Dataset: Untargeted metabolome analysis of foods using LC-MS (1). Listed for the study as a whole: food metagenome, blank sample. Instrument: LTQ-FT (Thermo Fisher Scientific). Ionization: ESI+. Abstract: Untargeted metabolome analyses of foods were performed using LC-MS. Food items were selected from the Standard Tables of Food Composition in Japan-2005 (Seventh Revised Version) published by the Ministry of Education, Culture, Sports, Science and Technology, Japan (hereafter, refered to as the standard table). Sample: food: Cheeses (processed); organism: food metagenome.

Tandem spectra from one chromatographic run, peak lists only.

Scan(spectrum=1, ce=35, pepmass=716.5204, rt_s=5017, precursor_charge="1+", mz=np.array([326.1913,364.2892,476.4038,500.3877,515.6912,544.2379,551.1411,567.2178,573.4676,574.3510,575.5809,587.9489,595.2004,627.5187,676.3177,681.1207,699.1367]), intensity=np.array([6,3,3,3,2,1,3,1,2,2,100,2,1,3,6,3,18]))

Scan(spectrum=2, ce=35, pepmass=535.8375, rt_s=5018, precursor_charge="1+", mz=np.array([313.1722,326.1160,333.3304,373.3947,378.0883,379.3704,382.1703,403.4460,408.1076,479.3177,483.3374,488.3627,494.3497,500.2834,515.6664,517.5151,518.3129]), intensity=np.array([63,19,20,25,39,50,63,11,14,21,39,41,20,11,15,100,48]))

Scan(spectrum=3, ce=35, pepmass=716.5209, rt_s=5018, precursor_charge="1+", mz=np.array([352.3647,397.3994,574.4670,575.5167,595.3143,614.5832,632.9200,663.0022,670.1303,672.2407,681.2629,697.8807,698.9045,701.8519]), intensity=np.array([1,1,15,100,1,1,1,2,1,1,2,3,6,1]))

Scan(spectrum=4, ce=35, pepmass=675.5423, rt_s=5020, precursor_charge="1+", mz=np.array([271.1680,337.3265,338.3085,398.2811,447.3380,474.7691,475.4969,495.5337,512.7115,521.3163,534.4631,557.1573,584.9251,617.4475,633.8826,643.3073,656.9784,657.6268]), intensity=np.array([9,6,4,5,5,3,13,4,7,6,4,5,9,3,19,8,65,100]))

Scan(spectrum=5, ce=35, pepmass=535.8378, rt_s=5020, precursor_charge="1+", mz=np.array([196.2309,300.3146,327.3160,334.2291,365.3989,387.2858,417.1494,429.3211,431.2225,447.7619,471.8479,488.3507,489.2966,490.1180,499.2682,500.1029,517.4263,518.4335]), intensity=np.array([26,33,83,33,59,99,43,59,48,70,25,92,39,82,67,27,100,98]))

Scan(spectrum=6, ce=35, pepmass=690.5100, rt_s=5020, mz=np.array([328.3489,483.3376,514.5405,521.7523,525.5010,549.5332,554.6270,601.8955,618.8749,651.1802,654.3671,657.5341,672.2841]), intensity=np.array([2,1,1,1,1,100,2,2,1,4,2,3,2]))

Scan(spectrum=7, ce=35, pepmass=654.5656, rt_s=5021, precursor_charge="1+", mz=np.array([355.3140,356.1630,357.3559,378.2064,385.1295,410.0821,411.3857,437.4337,467.6723,488.9474,495.3790,521.2150,523.6561,533.1344,550.4265,551.5106,614.7120,639.3159]), intensity=np.array([28,47,51,21,27,59,94,30,58,21,38,17,72,20,61,77,38,100]))

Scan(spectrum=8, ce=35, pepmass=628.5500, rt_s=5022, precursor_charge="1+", mz=np.array([327.3184,355.3679,383.4086,411.4103,479.3175,523.5753,558.3502,610.4573,611.3251]), intensity=np.array([4,77,52,4,1,100,2,3,2]))

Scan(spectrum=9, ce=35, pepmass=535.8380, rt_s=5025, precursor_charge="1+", mz=np.array([210.8699,256.7626,345.7720,348.4122,351.3790,393.3244,402.2958,417.2824,419.3483,446.2231,469.1946,489.3822,490.4025,513.2966,517.4893,519.1885]), intensity=np.array([7,11,9,10,30,10,11,8,7,11,41,32,7,100,14,23]))

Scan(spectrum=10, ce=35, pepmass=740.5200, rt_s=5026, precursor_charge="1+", mz=np.array([599.5037]), intensity=np.array([100]))

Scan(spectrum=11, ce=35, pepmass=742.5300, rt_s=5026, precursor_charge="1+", mz=np.array([496.4090,595.3684,599.7793,600.7850,601.6451]), intensity=np.array([2,1,3,18,100]))

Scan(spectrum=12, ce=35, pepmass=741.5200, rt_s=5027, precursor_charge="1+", mz=np.array([599.5355,600.5560]), intensity=np.array([15,100]))

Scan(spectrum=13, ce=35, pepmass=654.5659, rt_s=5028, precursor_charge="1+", mz=np.array([355.3032,383.1450,383.8187,409.3762,411.4866,521.4980,549.5354,594.6432,636.0212,637.0304,637.6618]), intensity=np.array([80,9,3,40,1,2,100,2,3,7,10]))

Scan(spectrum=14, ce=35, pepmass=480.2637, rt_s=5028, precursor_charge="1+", mz=np.array([207.2056,283.7946,308.2504,313.1406,327.2644,339.4166,364.1635,365.0447,377.4241,416.3956,420.4136,436.0290,436.8230,441.4531,458.7487,460.9992,462.3737,463.1537]), intensity=np.array([10,13,18,5,6,100,5,6,6,5,7,9,7,5,9,6,49,34]))

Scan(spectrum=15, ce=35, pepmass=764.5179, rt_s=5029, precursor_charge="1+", mz=np.array([299.1337,341.4003,369.3856,383.4258,450.5330,527.1687,625.5979,656.4144,725.5919,738.5496]), intensity=np.array([1,3,2,1,1,1,100,2,2,1]))

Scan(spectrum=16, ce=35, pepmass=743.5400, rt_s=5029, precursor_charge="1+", mz=np.array([427.3298,463.3646,493.2924,497.4335,596.6352,601.4857,602.5623,603.2429,654.3457,725.3512]), intensity=np.array([1,2,1,1,1,20,100,2,2,3]))

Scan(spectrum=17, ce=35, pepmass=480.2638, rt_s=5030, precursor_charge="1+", mz=np.array([253.7377,308.1782,339.3759,389.8557,462.0501,463.3088]), intensity=np.array([16,16,100,19,9,69]))

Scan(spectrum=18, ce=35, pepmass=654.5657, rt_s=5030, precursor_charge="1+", mz=np.array([355.3683,381.3788,383.3387,409.3062,437.3743,471.1254,521.5142,549.4960,603.8510,636.5372,637.5302]), intensity=np.array([98,18,14,42,3,2,6,100,1,5,19]))

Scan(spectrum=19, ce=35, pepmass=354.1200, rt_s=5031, mz=np.array([174.9579,182.0902,187.9265,195.0874,269.1565,272.1737,279.1943,281.9802,308.2237,311.1376,313.1544,317.2117,326.8813,330.8510,335.3461,336.3482,337.1351,345.0172]), intensity=np.array([3,2,3,6,2,3,7,3,10,4,100,3,3,18,32,29,4,3]))

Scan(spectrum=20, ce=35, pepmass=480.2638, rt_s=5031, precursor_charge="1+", mz=np.array([305.2941,308.1748,309.0552,310.3338,321.3821,335.9055,339.3734,367.2065,369.4161,406.6780,421.9132,433.4172,440.1443,445.8726,462.4051,463.3007,464.4969,471.9134]), intensity=np.array([17,27,49,21,20,18,51,15,26,22,52,15,55,19,41,100,35,41]))

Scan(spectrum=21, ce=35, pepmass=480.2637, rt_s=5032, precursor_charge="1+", mz=np.array([258.9614,279.7037,289.9298,308.3042,309.8737,339.4043,348.8282,393.0361,410.9915,412.8231,418.1652,432.2921,438.2993,439.1856,458.0235,461.3428,462.4118,463.3454]), intensity=np.array([11,12,9,61,8,100,9,13,16,12,13,7,10,8,9,12,39,22]))

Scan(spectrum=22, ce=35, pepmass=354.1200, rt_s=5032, mz=np.array([166.1643,237.2407,239.2148,250.0541,252.0526,255.1401,265.2694,284.9285,308.2176,310.8027,313.0806,325.2973,330.9556,333.8619,334.8226,336.1369,336.9966,343.3372]), intensity=np.array([4,7,4,3,7,3,3,5,8,5,100,5,35,11,6,37,3,5]))

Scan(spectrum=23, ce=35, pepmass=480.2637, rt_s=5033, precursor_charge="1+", mz=np.array([194.9472,267.9119,308.7912,326.9216,343.4236,379.3950,388.4140,393.2972,403.2251,422.1817,439.8612,450.9291,454.2272,457.8797,461.4778,462.7314,464.3781,467.3415]), intensity=np.array([26,39,25,12,24,26,14,13,18,15,30,9,11,12,13,100,18,9]))

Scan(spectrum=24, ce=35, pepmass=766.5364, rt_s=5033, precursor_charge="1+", mz=np.array([341.3975,624.4927,625.5530,720.3183,733.5667]), intensity=np.array([1,2,100,1,1]))

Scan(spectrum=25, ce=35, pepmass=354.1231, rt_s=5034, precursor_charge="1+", mz=np.array([125.0575,138.9352,159.0693,168.1752,169.0399,241.9827,265.2151,275.2152,277.0452,295.2511,313.0510,322.8269,328.7817,330.7913,332.3446,334.9941,336.1423,337.2262]), intensity=np.array([6,3,5,4,5,5,9,2,3,9,100,16,11,21,7,3,34,3]))

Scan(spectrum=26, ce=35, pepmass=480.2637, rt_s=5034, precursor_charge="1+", mz=np.array([279.2998,309.0573,310.2364,313.2231,339.7332,383.3230,389.0750,393.2978,406.2370,407.4226,421.0378,435.4781,437.7885,440.3431,453.3524,457.8474,476.8922]), intensity=np.array([28,97,96,48,52,47,34,34,26,14,79,52,56,100,77,81,67]))

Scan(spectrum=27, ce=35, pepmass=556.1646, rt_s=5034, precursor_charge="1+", mz=np.array([497.2962,515.1479,531.8673,532.7714,537.5219,546.9258]), intensity=np.array([8,100,3,22,1,1]))

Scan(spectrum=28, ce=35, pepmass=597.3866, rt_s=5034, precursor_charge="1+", mz=np.array([303.1535,337.3593,343.9786,359.8696,384.3410,401.6693,415.6605,426.2361,453.1932,538.2447,541.3098,550.8553,556.2955,572.4355,573.6069,574.4748,578.4086,579.4358]), intensity=np.array([1,2,5,2,2,2,2,1,1,2,4,2,100,2,21,1,1,2]))

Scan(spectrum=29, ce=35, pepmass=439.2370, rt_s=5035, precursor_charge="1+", mz=np.array([169.9431,183.9706,225.9883,398.1062,415.2437,415.8825,421.3696]), intensity=np.array([2,3,30,100,3,22,2]))

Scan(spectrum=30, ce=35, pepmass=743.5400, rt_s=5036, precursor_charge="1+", mz=np.array([308.3258,443.4946,540.4510,555.5500,596.2307,600.7585,601.6785,602.5505,603.2706,620.8934,627.5383,680.7578,707.2625,723.1215]), intensity=np.array([2,1,2,1,1,3,25,100,1,1,1,1,1,1]))

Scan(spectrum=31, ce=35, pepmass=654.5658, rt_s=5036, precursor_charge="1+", mz=np.array([355.3375,356.3767,381.3421,382.4395,383.6678,384.4115,403.3823,409.3433,410.4024,412.4843,473.3900,522.5549,549.4700,550.5790,614.3069,637.0813,637.9179,638.6058]), intensity=np.array([82,79,17,8,15,22,3,20,48,6,2,7,29,100,2,4,13,16]))

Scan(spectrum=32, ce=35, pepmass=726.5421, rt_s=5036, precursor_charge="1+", mz=np.array([267.3193,337.2584,339.3347,362.3907,363.9108,365.4436,366.3604,381.3045,388.4097,390.3948,549.6647,567.9135,585.6345,608.8162,619.9349,634.4566,708.4072,717.6359]), intensity=np.array([2,15,2,4,11,14,3,2,8,100,3,2,13,2,2,2,14,2]))

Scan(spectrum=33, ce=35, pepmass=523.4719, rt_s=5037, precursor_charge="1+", mz=np.array([211.0262,239.0868,266.1876,297.3552,338.3243,353.3182,365.4056,405.7675,433.9583,435.2427,437.0299,453.0947,474.9627,482.1204,485.2106,486.9403,504.9434,513.4778]), intensity=np.array([23,59,9,14,100,10,17,12,35,10,15,16,17,66,41,10,60,15]))

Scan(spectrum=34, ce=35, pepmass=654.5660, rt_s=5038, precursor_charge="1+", mz=np.array([355.2629,356.4059,381.2841,382.2593,384.3992,409.3032,410.4288,505.5751,521.4733,522.6398,532.1418,549.5697,550.5882,581.2729,611.1869,636.9833,637.6880,638.5114]), intensity=np.array([70,76,18,21,5,37,31,10,4,4,4,34,100,8,4,9,5,34]))

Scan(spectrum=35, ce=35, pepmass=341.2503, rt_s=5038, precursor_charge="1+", mz=np.array([120.9693,135.0612,146.9445,149.0641,157.0503,160.9922,163.0989,175.1551,183.1882,203.2336,211.1433,217.2401,231.1912,267.2112,299.2808,304.9391,323.2878,324.0664]), intensity=np.array([1,2,1,2,1,2,1,1,1,1,2,4,3,1,2,2,100,2]))

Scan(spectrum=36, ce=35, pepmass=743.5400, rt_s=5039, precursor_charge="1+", mz=np.array([368.2073,378.1666,436.4756,492.8618,578.6483,600.3771,601.5868,602.6409,644.7115,669.5615,697.2874]), intensity=np.array([1,2,1,1,3,7,21,100,1,2,1]))

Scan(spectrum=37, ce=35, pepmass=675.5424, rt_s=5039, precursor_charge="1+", mz=np.array([192.8316,247.3113,313.2983,364.3660,381.4128,404.1383,491.8935,501.0691,525.7001,535.4669,542.3085,549.3660,564.5222,580.4473,588.2185,635.2141,657.2557,658.4343]), intensity=np.array([14,14,27,22,13,12,15,13,13,34,21,18,29,15,12,41,33,100]))

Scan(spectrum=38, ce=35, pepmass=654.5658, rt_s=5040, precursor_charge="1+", mz=np.array([355.2726,356.3586,381.3317,382.3469,383.2224,384.2317,393.1210,409.3955,410.4341,467.3525,522.5358,539.6606,549.5205,550.6013,553.3111,614.1530,637.3637,638.6168]), intensity=np.array([58,55,9,14,12,10,2,27,25,2,8,3,26,100,4,3,17,18]))

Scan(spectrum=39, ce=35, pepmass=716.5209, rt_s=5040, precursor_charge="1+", mz=np.array([323.8240,534.4857,574.4724,575.6324,601.1082,603.2899,669.5609,691.9377,693.1921,699.3565]), intensity=np.array([1,1,21,100,1,3,2,1,1,3]))

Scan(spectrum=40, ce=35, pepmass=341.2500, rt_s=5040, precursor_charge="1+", mz=np.array([121.0355,133.0715,135.0666,147.0481,149.0838,161.0208,163.0641,186.9508,205.1867,217.0804,231.0283,243.2648,245.1496,247.1879,299.2235,305.2397,323.2706,335.0527]), intensity=np.array([1,1,2,1,2,1,1,1,1,5,2,1,2,6,1,2,100,1]))

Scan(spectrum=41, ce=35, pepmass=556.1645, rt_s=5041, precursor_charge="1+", mz=np.array([425.1570,497.3920,515.2402,531.3916,532.1822,532.8884,537.4016,538.3824]), intensity=np.array([1,5,100,2,10,13,2,2]))

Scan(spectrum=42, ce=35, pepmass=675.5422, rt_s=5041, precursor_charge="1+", mz=np.array([285.1468,326.7552,337.3892,339.6829,364.2707,395.9477,396.9543,479.4769,489.2648,492.6614,513.7667,514.5007,533.5488,543.4016,589.7611,592.2751,656.6918,657.6679]), intensity=np.array([5,6,9,4,10,4,5,4,6,4,4,4,8,5,12,8,14,100]))

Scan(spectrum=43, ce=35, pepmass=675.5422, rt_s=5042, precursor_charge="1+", mz=np.array([239.1553,315.1648,392.0505,411.9258,449.3736,535.4222,579.9890,584.5281,588.8812,596.6700,599.2663,623.5911,627.2825,641.4227,644.2635,652.5547,657.4553,658.2757]), intensity=np.array([8,8,24,14,14,40,7,5,5,12,21,6,6,6,9,5,57,100]))

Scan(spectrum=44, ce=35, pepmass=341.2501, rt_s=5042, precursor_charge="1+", mz=np.array([135.0943,149.1741,169.0340,187.1431,203.1806,217.1764,227.1722,231.1404,243.1391,245.2129,247.2880,259.2289,283.2848,287.0767,295.0790,299.2601,305.3307,323.2653]), intensity=np.array([4,2,2,3,2,5,1,2,1,1,6,1,2,1,1,3,2,100]))

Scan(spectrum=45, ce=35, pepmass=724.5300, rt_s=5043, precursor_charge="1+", mz=np.array([274.2797,361.2947,364.3874,369.1086,390.3824,550.4828,552.6273,563.8396,583.5672,597.5468,599.5466,653.9410,697.8953,705.7208,706.5362,712.8679]), intensity=np.array([1,23,100,1,6,2,1,1,3,1,3,1,1,3,13,3]))

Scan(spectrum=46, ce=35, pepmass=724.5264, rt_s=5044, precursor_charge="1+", mz=np.array([336.1901,340.0604,361.3704,364.3229,390.3594,427.9695,436.1883,484.3137,494.5735,559.0251,571.1091,583.8676,645.3117,680.4657,695.7631,696.7021,705.9811,706.6204]), intensity=np.array([3,2,17,100,3,2,2,6,2,2,2,2,2,2,2,2,3,7]))

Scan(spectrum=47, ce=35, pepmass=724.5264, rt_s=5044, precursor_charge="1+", mz=np.array([266.2294,288.2581,292.3560,337.3859,347.1929,361.4093,362.3814,365.2635,390.3584,486.3035,549.3871,585.4947,601.4621,662.2364,707.4982,708.5684,717.3393]), intensity=np.array([2,2,8,14,2,10,1,11,100,1,5,15,2,2,1,21,3]))

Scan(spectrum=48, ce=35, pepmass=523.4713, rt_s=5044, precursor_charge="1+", mz=np.array([183.9521,211.0585,221.2534,239.0792,338.3818,357.3617,385.9182,410.8364,423.4207,439.1188,441.0727,445.1425,452.5208,456.4774,463.3898,474.7405,479.5804,505.5003]), intensity=np.array([8,73,8,56,61,13,16,8,9,8,10,8,8,11,16,14,11,100]))

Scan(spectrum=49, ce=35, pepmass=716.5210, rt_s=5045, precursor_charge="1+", mz=np.array([568.3602,574.4698,575.4929,576.1005,595.3107,671.7139,697.9442,699.3094]), intensity=np.array([1,23,100,1,1,1,1,4]))

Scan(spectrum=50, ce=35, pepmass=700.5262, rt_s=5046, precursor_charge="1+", mz=np.array([266.3060,337.3735,362.4216,364.3293,390.4668,523.5569,559.3892,682.5922]), intensity=np.array([7,25,2,100,1,2,2,11]))

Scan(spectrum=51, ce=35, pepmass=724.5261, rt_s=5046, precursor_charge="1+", mz=np.array([264.3080,335.1195,361.3785,364.3629,388.2750,390.4509,526.5140,549.6358,566.8948,583.5784,599.4705,616.4160,623.6201,680.7364,687.6994,706.5015]), intensity=np.array([2,2,21,100,3,2,2,3,4,4,2,2,3,2,2,17]))

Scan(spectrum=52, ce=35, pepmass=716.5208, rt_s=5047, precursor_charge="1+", mz=np.array([373.0013,523.8846,573.9556,574.7488,575.5527,614.4245,699.2264]), intensity=np.array([1,1,3,20,100,1,10]))

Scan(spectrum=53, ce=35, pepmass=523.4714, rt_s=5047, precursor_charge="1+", mz=np.array([182.9416,211.1342,219.0550,229.1468,239.1564,281.2307,285.1963,337.2411,338.2508,371.2201,380.2069,394.6616,409.3268,459.7927,482.2582,487.9478,505.2286,506.5607]), intensity=np.array([10,80,10,20,79,16,13,33,62,10,10,28,24,8,28,24,100,20]))

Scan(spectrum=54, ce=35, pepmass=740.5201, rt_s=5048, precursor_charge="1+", mz=np.array([599.6141]), intensity=np.array([100]))

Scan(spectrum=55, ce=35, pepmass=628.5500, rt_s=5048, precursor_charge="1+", mz=np.array([323.3793,327.3451,355.3588,383.3683,411.3820,424.2999,467.7936,507.3240,523.5030,537.3129,551.4127,589.5634,596.5975,611.2469]), intensity=np.array([2,11,100,65,2,2,2,1,96,1,1,3,2,2]))

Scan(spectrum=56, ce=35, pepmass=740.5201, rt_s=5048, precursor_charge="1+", mz=np.array([599.5761,601.4973,643.1799]), intensity=np.array([1,100,1]))

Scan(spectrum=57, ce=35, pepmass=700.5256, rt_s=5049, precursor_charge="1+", mz=np.array([266.2864,337.3244,362.2546,364.2965,523.5303,559.5162,681.8243,682.6006,683.3810]), intensity=np.array([7,21,2,100,3,2,2,8,3]))

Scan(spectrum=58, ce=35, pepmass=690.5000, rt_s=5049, mz=np.array([549.5618,563.1937,567.4031,582.2268,601.8221,602.8884,632.1373,634.9567,671.6637,672.5914]), intensity=np.array([100,1,1,1,2,2,1,2,2,3]))

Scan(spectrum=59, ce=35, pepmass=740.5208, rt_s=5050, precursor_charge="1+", mz=np.array([599.6937,600.4973,601.6269,724.7134]), intensity=np.array([2,6,100,1]))

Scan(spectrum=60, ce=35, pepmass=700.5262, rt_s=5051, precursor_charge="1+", mz=np.array([227.8469,266.2294,364.3797,433.5013,465.4061,523.7143,551.4344,595.4688,657.2502,682.3840,683.0097]), intensity=np.array([4,10,100,4,2,1,2,2,3,11,7]))

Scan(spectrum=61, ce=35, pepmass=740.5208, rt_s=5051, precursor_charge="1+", mz=np.array([313.2799,357.9953,383.1530,399.1805,478.4938,479.4561,549.4633,599.9065,600.6384,616.3530,698.2407,709.4146,723.2615,729.0146]), intensity=np.array([1,1,2,3,1,1,1,39,100,2,1,1,3,5]))

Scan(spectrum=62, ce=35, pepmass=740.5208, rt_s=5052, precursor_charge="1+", mz=np.array([599.5375]), intensity=np.array([100]))

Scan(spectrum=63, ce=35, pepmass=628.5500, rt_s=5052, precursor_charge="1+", mz=np.array([355.3331,383.4258,411.4606,475.2839,523.4948,610.3808,611.2437,615.2379]), intensity=np.array([90,53,3,2,100,1,1,1]))

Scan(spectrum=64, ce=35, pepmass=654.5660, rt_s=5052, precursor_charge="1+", mz=np.array([197.0243,265.1290,353.2736,355.3867,369.3036,381.4036,383.3606,401.3141,409.4102,437.4364,521.6579,546.8618,549.5453,583.6384,636.8122,637.4609]), intensity=np.array([2,2,2,100,2,19,15,1,54,1,7,1,92,1,5,18]))

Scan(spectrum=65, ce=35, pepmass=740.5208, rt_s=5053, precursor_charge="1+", mz=np.array([326.9379,496.2946,549.5513,550.4877,595.5021,600.2054,601.6058,724.1987,733.8624]), intensity=np.array([1,2,1,1,2,4,100,1,2]))

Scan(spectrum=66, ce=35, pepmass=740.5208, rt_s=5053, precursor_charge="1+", mz=np.array([599.5104,600.5836]), intensity=np.array([33,100]))

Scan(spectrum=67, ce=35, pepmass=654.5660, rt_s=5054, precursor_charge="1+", mz=np.array([327.4019,353.4231,355.3673,381.3528,383.3687,409.4579,521.4645,542.2479,549.5558,635.7187,636.8885,637.5943]), intensity=np.array([1,1,100,10,17,44,2,1,90,4,11,19]))

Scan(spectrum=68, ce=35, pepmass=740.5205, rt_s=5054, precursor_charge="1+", mz=np.array([512.3813,599.6566,600.5497]), intensity=np.array([2,41,100]))

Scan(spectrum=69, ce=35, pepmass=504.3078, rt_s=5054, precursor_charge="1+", mz=np.array([229.1258,233.2507,289.1349,327.7013,363.4117,443.2318,469.4565,486.3357]), intensity=np.array([1,1,7,1,49,6,1,100]))

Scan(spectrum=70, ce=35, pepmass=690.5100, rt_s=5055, mz=np.array([418.0847,484.3798,549.4673,550.2025,608.1495,628.0744,632.4970,675.4595]), intensity=np.array([1,1,100,2,2,2,2,2]))

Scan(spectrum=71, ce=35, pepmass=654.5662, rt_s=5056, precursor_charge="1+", mz=np.array([353.3929,355.3641,369.2076,381.3318,383.3337,409.4154,521.5327,549.5474,636.3065,637.3591]), intensity=np.array([1,87,1,15,13,44,5,100,8,18]))

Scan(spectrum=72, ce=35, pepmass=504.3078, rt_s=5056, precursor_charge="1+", mz=np.array([271.2286,289.3405,332.2619,363.3103,443.2589,461.4284,486.2684,487.0814]), intensity=np.array([1,1,3,44,8,2,100,1]))

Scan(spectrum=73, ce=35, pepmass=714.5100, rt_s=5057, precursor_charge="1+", mz=np.array([252.0323,311.3409,350.2766,351.3177,364.4482,376.4549,390.1670,424.4632,475.2341,526.3022,573.4672,579.7439,654.7563,667.9016,670.5119,678.3652,695.7884,696.5878]), intensity=np.array([1,1,6,6,1,2,1,1,1,4,100,2,2,2,1,1,2,4]))

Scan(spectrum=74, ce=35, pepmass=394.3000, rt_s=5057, mz=np.array([120.1258,229.1437,243.2836,256.8199,281.0532,285.1528,306.3093,334.0085,340.3986,341.3115,345.1618,348.3136,350.6752,353.2812,358.3329,376.3965,377.2426,378.8715]), intensity=np.array([8,13,7,13,13,8,11,6,10,34,6,22,12,13,18,100,52,23]))
